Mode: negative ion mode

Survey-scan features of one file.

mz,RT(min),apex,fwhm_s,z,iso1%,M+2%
101.932,9.83,5.1e0,12,-,-,-
188.890,9.85,8.1e0,17,-,-,-
104.929,9.85,5.1e0,12,-,-,-
270.870,9.86,1.2e1,8,-,-,-
596.309,9.86,7.1e0,6,-,-,-
137.013,9.88,1.7e1,7,-,-,-
114.936,9.88,9.1e0,14,-,-,-
144.898,9.90,2.4e1,20,-,-,-
118.926,9.90,5.1e0,10,-,-,-
129.929,9.90,4.1e0,7,-,-,-
368.990,9.92,7.1e0,5,-,-,-
264.818,9.92,7.1e0,6,3,71,-
301.791,9.93,7.1e0,11,-,-,-
184.890,9.95,1.0e1,12,-,-,-
189.893,9.95,7.1e0,7,-,-,-
531.281,9.97,3.9e1,12,1,31,-
140.902,9.97,1.4e1,6,-,-,-
485.285,10.00,2.6e1,9,-,-,-
304.791,10.00,1.2e1,7,-,-,-
853.462,10.02,1.0e1,10,-,-,-
229.186,10.02,6.1e0,7,-,-,-
142.902,10.05,9.1e0,11,-,-,-
140.897,10.07,1.5e1,13,-,-,-
344.869,10.07,1.3e1,10,-,-,-
144.925,10.07,1.3e1,9,-,-,-
807.444,10.07,6.5e0,8,-,-,-
137.009,10.09,2.1e1,8,-,-,-
143.898,10.09,1.9e1,31,-,-,-
248.942,10.09,8.1e0,9,-,-,-
258.826,10.09,7.6e0,7,-,-,-
134.893,10.09,7.1e0,6,-,-,-
262.825,10.10,1.3e1,8,-,-,-
114.938,10.10,5.9e0,11,-,-,-
158.893,10.12,3.0e1,9,-,-,-
146.932,10.12,1.1e1,14,-,-,-
187.891,10.12,9.1e0,26,-,-,-
246.945,10.12,6.1e0,9,-,-,-
173.932,10.12,3.0e0,6,-,-,-
105.920,10.12,3.0e0,8,-,-,-
112.985,10.15,1.2e1,11,-,-,-
